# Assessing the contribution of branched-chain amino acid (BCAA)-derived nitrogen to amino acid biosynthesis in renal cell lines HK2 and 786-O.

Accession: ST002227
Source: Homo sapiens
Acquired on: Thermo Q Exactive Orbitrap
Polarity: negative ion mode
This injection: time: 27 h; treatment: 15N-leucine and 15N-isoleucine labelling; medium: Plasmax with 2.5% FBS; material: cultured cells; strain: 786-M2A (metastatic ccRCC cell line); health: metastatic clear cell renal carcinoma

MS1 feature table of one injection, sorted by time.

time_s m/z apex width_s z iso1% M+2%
1069 284.885 8.6e4 6 - - -
1069 156.913 8.1e4 4 - - -
1069 382.844 7.1e4 6 - - -
1070 320.843 4.7e5 13 - - -
1070 97.984 2.5e5 18 - - -
1070 358.799 1.5e5 9 - - -
1070 204.923 1.3e5 8 - - -
1070 412.831 9.4e4 12 - - -
1070 298.861 7.9e4 10 - - -
1070 156.940 7.7e4 27 - - -
1070 123.980 7.4e4 10 - - -
1071 222.890 9.5e4 15 - - -
1071 346.852 9.4e4 8 - - -
1071 116.955 8.1e4 9 - - -
1071 114.980 6.7e4 13 - - -
1071 116.972 6.3e4 6 - - -
1072 94.993 6.9e5 17 - - -
1072 238.888 6.7e5 23 - - -
1072 172.916 6.1e5 22 - - -
1072 118.951 1.6e5 68 - - -
1072 184.935 1.3e5 17 - - -
1072 183.965 9.2e4 18 - - -
1074 123.902 5.0e5 11 - - -
1074 410.822 1.6e5 26 - - -
1074 174.918 1.4e5 19 - - -
1074 426.796 1.1e5 12 - - -
1074 216.931 9.1e4 10 - - -
1074 219.164 8.3e4 93 - - -
1074 144.954 6.5e4 14 - - -
1075 107.934 4.1e5 147 - - -
1075 136.962 1.2e5 61 - - -
1075 254.862 9.4e4 17 - - -
1075 114.936 9.0e4 9 - - -
1075 117.955 8.1e4 15 - - -
1075 322.870 7.1e4 18 - - -
1075 166.950 6.8e4 9 - - -
1076 116.928 4.2e5 10 - - -
1076 194.868 1.4e5 72 - - -
1076 100.982 1.3e5 15 - - -
1076 78.959 1.2e5 200 - - -
